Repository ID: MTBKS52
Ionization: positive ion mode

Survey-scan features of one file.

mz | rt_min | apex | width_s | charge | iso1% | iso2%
508.491 | 14.75 | 1.5e1 | 7 | - | - | -
642.593 | 14.75 | 7.4e0 | 3 | - | - | -
433.227 | 14.75 | 4.1e0 | 5 | - | - | -
639.145 | 14.76 | 1.6e1 | 4 | - | - | -
138.979 | 14.76 | 1.3e1 | 8 | - | - | -
532.494 | 14.76 | 1.1e1 | 5 | - | - | -
286.911 | 14.76 | 2.3e1 | 4 | - | - | -
102.124 | 14.76 | 1.2e1 | 5 | - | - | -
549.522 | 14.76 | 4.4e0 | 4 | - | - | -
270.099 | 14.77 | 2.6e1 | 7 | - | - | -
483.266 | 14.77 | 1.4e1 | 3 | - | - | -
454.443 | 14.77 | 6.8e0 | 5 | - | - | -
114.017 | 14.78 | 1.3e1 | 7 | - | - | -
498.486 | 14.78 | 1.0e1 | 3 | - | - | -
101.964 | 14.78 | 9.1e0 | 10 | - | - | -
145.957 | 14.79 | 3.3e1 | 6 | - | - | -
290.615 | 14.80 | 1.1e1 | 6 | - | - | -
636.302 | 14.80 | 5.1e0 | 5 | - | - | -
539.191 | 14.81 | 3.4e1 | 4 | - | - | -
638.649 | 14.81 | 1.2e1 | 5 | - | - | -
137.965 | 14.81 | 1.1e1 | 5 | - | - | -
637.304 | 14.82 | 2.4e1 | 8 | - | - | -
470.472 | 14.82 | 8.1e0 | 4 | - | - | -
658.632 | 14.82 | 6.8e0 | 8 | - | - | -
167.989 | 14.82 | 6.1e0 | 4 | - | - | -
505.260 | 14.82 | 3.9e1 | 6 | - | - | -
467.285 | 14.82 | 1.9e1 | 3 | - | - | -
633.618 | 14.82 | 6.1e0 | 9 | - | - | -
186.980 | 14.83 | 4.3e1 | 7 | - | - | -
453.785 | 14.83 | 1.9e1 | 4 | - | - | -
564.550 | 14.83 | 1.4e1 | 5 | - | - | -
114.012 | 14.83 | 1.3e1 | 6 | - | - | -
606.594 | 14.83 | 1.3e1 | 3 | - | - | -
466.267 | 14.85 | 1.9e1 | 5 | - | - | -
602.560 | 14.85 | 9.1e0 | 7 | - | - | -
448.255 | 14.86 | 2.2e1 | 3 | - | - | -
630.617 | 14.86 | 7.1e0 | 3 | - | - | -
241.884 | 14.87 | 2.6e1 | 13 | - | - | -
449.242 | 14.87 | 1.1e1 | 4 | - | - | -
142.992 | 14.87 | 2.8e1 | 4 | - | - | -
541.201 | 14.87 | 2.3e1 | 4 | - | - | -
579.570 | 14.87 | 1.0e1 | 4 | - | - | -
112.961 | 14.87 | 7.1e0 | 5 | - | - | -
516.443 | 14.87 | 5.1e0 | 4 | - | - | -
520.485 | 14.89 | 1.1e1 | 3 | - | - | -
286.911 | 14.90 | 2.3e1 | 6 | - | - | -
154.973 | 14.90 | 1.3e1 | 5 | - | - | -
295.891 | 14.90 | 9.1e0 | 5 | - | - | -
687.133 | 14.90 | 8.1e0 | 6 | - | - | -
510.491 | 14.91 | 2.0e1 | 4 | - | - | -
604.575 | 14.91 | 1.5e1 | 3 | - | - | -
270.093 | 14.91 | 1.4e1 | 5 | - | - | -
596.613 | 14.91 | 1.2e1 | 5 | - | - | -
111.851 | 14.91 | 9.7e0 | 7 | - | - | -
590.530 | 14.91 | 8.1e0 | 4 | - | - | -
102.511 | 14.91 | 8.1e0 | 4 | - | - | -
113.967 | 14.92 | 2.0e1 | 6 | - | - | -
622.627 | 14.92 | 1.6e1 | 5 | - | - | -
632.617 | 14.92 | 1.1e1 | 6 | - | - | -
543.210 | 14.92 | 8.1e0 | 4 | - | - | -
544.472 | 14.92 | 6.1e0 | 4 | - | - | -
485.293 | 14.93 | 1.6e1 | 10 | - | - | -
160.981 | 14.93 | 5.1e0 | 3 | - | - | -
115.965 | 14.93 | 4.3e1 | 4 | - | - | -
539.173 | 14.93 | 2.3e1 | 3 | - | - | -
715.192 | 14.93 | 2.1e1 | 6 | - | - | -
100.014 | 14.94 | 3.3e1 | 6 | - | - | -
282.916 | 14.94 | 1.6e1 | 6 | - | - | -
158.972 | 14.95 | 2.5e1 | 3 | - | - | -
146.983 | 14.95 | 1.9e1 | 6 | - | - | -
480.459 | 14.95 | 1.4e1 | 5 | - | - | -
524.502 | 14.96 | 1.9e1 | 6 | - | - | -
102.129 | 14.96 | 1.9e1 | 15 | - | - | -
536.511 | 14.96 | 1.6e1 | 7 | - | - | -
606.597 | 14.96 | 1.6e1 | 6 | - | - | -
648.623 | 14.96 | 1.2e1 | 7 | - | - | -
125.971 | 14.97 | 9.7e0 | 11 | - | - | -
586.535 | 14.97 | 9.1e0 | 5 | - | - | -
507.263 | 14.98 | 2.7e1 | 3 | - | - | -
618.596 | 14.98 | 1.5e1 | 5 | - | - | -
567.577 | 14.98 | 1.0e1 | 3 | - | - | -
178.990 | 14.98 | 1.5e1 | 6 | - | - | -
637.640 | 14.98 | 1.2e1 | 5 | - | - | -
149.033 | 14.99 | 1.0e1 | 5 | - | - | -
929.248 | 14.99 | 6.5e0 | 4 | - | - | -
282.921 | 15.00 | 1.4e1 | 4 | - | - | -
553.543 | 15.00 | 1.1e1 | 4 | - | - | -
313.278 | 15.01 | 3.8e1 | 5 | - | - | -
590.570 | 15.01 | 1.6e1 | 9 | - | - | -
103.956 | 15.03 | 1.3e1 | 8 | - | - | -
497.506 | 15.03 | 5.1e0 | 3 | - | - | -
538.536 | 15.04 | 2.6e1 | 6 | - | - | -
147.951 | 15.04 | 8.5e0 | 4 | - | - | -
507.272 | 15.04 | 2.8e1 | 3 | - | - | -
576.541 | 15.04 | 1.7e1 | 4 | - | - | -
594.607 | 15.04 | 1.7e1 | 6 | - | - | -
484.485 | 15.04 | 1.5e1 | 3 | - | - | -
644.636 | 15.04 | 1.0e1 | 5 | - | - | -
159.972 | 15.04 | 1.0e1 | 3 | - | - | -
928.244 | 15.04 | 7.7e0 | 4 | - | - | -
286.905 | 15.05 | 3.1e1 | 8 | - | - | -
110.521 | 15.05 | 1.2e1 | 6 | - | - | -
315.813 | 15.05 | 1.0e1 | 5 | - | - | -
637.304 | 15.06 | 1.8e1 | 6 | - | - | -
338.335 | 15.06 | 1.6e1 | 3 | - | - | -
302.902 | 15.06 | 1.5e1 | 3 | - | - | -
110.923 | 15.06 | 1.0e1 | 3 | - | - | -
114.016 | 15.07 | 2.7e1 | 10 | - | - | -
541.207 | 15.07 | 2.3e1 | 4 | - | - | -
109.522 | 15.07 | 1.4e1 | 3 | - | - | -
103.961 | 15.07 | 1.3e1 | 4 | - | - | -
282.905 | 15.07 | 1.1e1 | 5 | - | - | -
508.278 | 15.07 | 7.1e0 | 5 | - | - | -
142.992 | 15.09 | 4.1e1 | 8 | - | - | -
137.968 | 15.09 | 1.6e1 | 11 | - | - | -
287.899 | 15.09 | 1.4e1 | 5 | - | - | -
138.982 | 15.09 | 3.1e1 | 9 | - | - | -
156.991 | 15.09 | 2.9e1 | 6 | - | - | -
182.193 | 15.09 | 1.1e1 | 4 | - | - | -
659.270 | 15.09 | 4.1e0 | 3 | - | - | -
548.508 | 15.10 | 2.3e1 | 3 | - | - | -
680.685 | 15.10 | 7.1e0 | 4 | - | - | -
538.517 | 15.11 | 1.9e1 | 5 | - | - | -
928.258 | 15.11 | 8.1e0 | 5 | - | - | -
101.508 | 15.12 | 3.7e1 | 12 | - | - | -
574.518 | 15.12 | 1.7e1 | 3 | - | - | -
247.881 | 15.12 | 1.2e1 | 7 | - | - | -
628.565 | 15.12 | 1.1e1 | 7 | - | - | -
244.892 | 15.13 | 2.3e1 | 6 | - | - | -
534.503 | 15.13 | 2.2e1 | 3 | - | - | -
582.606 | 15.13 | 1.6e1 | 5 | - | - | -
109.517 | 15.13 | 1.3e1 | 6 | - | - | -
682.156 | 15.13 | 7.1e0 | 5 | - | - | -
170.096 | 15.13 | 7.1e0 | 5 | - | - | -
112.562 | 15.13 | 6.1e0 | 3 | - | - | -
566.563 | 15.14 | 2.7e1 | 9 | - | - | -
578.561 | 15.14 | 1.9e1 | 13 | - | - | -
112.964 | 15.14 | 1.8e1 | 3 | - | - | -
114.019 | 15.15 | 2.7e1 | 4 | - | - | -
117.960 | 15.15 | 2.4e1 | 9 | - | - | -
256.916 | 15.15 | 2.7e1 | 6 | - | - | -
286.913 | 15.15 | 2.2e1 | 4 | - | - | -
112.085 | 15.15 | 1.2e1 | 4 | - | - | -
536.520 | 15.16 | 2.6e1 | 6 | - | - | -
156.995 | 15.16 | 2.2e1 | 8 | - | - | -
632.621 | 15.16 | 2.1e1 | 5 | - | - | -
630.598 | 15.16 | 1.6e1 | 4 | - | - | -
137.973 | 15.16 | 1.5e1 | 5 | - | - | -
666.679 | 15.16 | 8.1e0 | 6 | - | - | -
158.969 | 15.17 | 2.6e1 | 6 | - | - | -
100.956 | 15.17 | 2.1e1 | 7 | - | - | -
508.481 | 15.17 | 2.0e1 | 6 | - | - | -
512.509 | 15.17 | 1.9e1 | 5 | - | - | -
497.491 | 15.17 | 1.3e1 | 5 | - | - | -
520.487 | 15.18 | 2.5e1 | 12 | - | - | -
140.958 | 15.18 | 1.9e1 | 4 | - | - | -
369.290 | 15.18 | 1.5e1 | 4 | - | - | -
487.350 | 15.18 | 9.1e0 | 8 | - | - | -
157.085 | 15.18 | 7.1e0 | 6 | - | - | -
927.249 | 15.19 | 1.7e1 | 3 | - | - | -
102.010 | 15.19 | 7.1e0 | 3 | - | - | -
245.878 | 15.20 | 4.1e1 | 3 | - | - | -
564.557 | 15.20 | 2.7e1 | 3 | - | - | -
103.960 | 15.20 | 1.9e1 | 9 | - | - | -
111.692 | 15.20 | 1.6e1 | 5 | - | - | -
240.892 | 15.20 | 1.2e1 | 3 | - | - | -
217.109 | 15.20 | 1.1e1 | 4 | - | - | -
111.330 | 15.20 | 1.1e1 | 5 | - | - | -
149.029 | 15.20 | 8.1e0 | 5 | - | - | -
288.898 | 15.20 | 6.4e0 | 3 | - | - | -
113.965 | 15.20 | 3.3e1 | 30 | - | - | -
550.539 | 15.20 | 3.0e1 | 5 | - | - | -
114.017 | 15.20 | 3.0e1 | 20 | - | - | -
568.581 | 15.20 | 2.2e1 | 3 | - | - | -
522.494 | 15.20 | 2.1e1 | 6 | - | - | -
117.956 | 15.20 | 1.6e1 | 3 | - | - | -
178.991 | 15.20 | 1.3e1 | 4 | - | - | -
534.514 | 15.21 | 2.2e1 | 10 | - | - | -
548.515 | 15.21 | 1.7e1 | 4 | - | - | -
648.629 | 15.21 | 1.5e1 | 5 | - | - | -
259.898 | 15.21 | 1.0e1 | 7 | - | - | -
165.992 | 15.22 | 4.1e1 | 26 | - | - | -
138.983 | 15.22 | 2.9e1 | 4 | - | - | -
638.641 | 15.22 | 2.1e1 | 2 | - | - | -
102.506 | 15.22 | 1.6e1 | 6 | - | - | -
602.562 | 15.22 | 1.6e1 | 2 | - | - | -
558.512 | 15.22 | 1.1e1 | 4 | - | - | -
660.642 | 15.23 | 1.6e1 | 3 | - | - | -
525.520 | 15.23 | 1.1e1 | 4 | - | - | -
142.993 | 15.24 | 3.3e1 | 5 | - | - | -
494.811 | 15.24 | 2.5e1 | 9 | - | - | -
156.986 | 15.24 | 1.7e1 | 4 | - | - | -
470.478 | 15.24 | 9.5e0 | 5 | - | - | -
672.672 | 15.24 | 7.9e0 | 4 | - | - | -
140.965 | 15.25 | 3.6e1 | 3 | - | - | -
551.536 | 15.25 | 1.4e1 | 5 | - | - | -
579.561 | 15.26 | 1.6e1 | 7 | - | - | -
634.624 | 15.26 | 1.4e1 | 5 | - | - | -
451.812 | 15.26 | 8.1e0 | 6 | - | - | -
508.266 | 15.26 | 7.1e0 | 4 | - | - | -
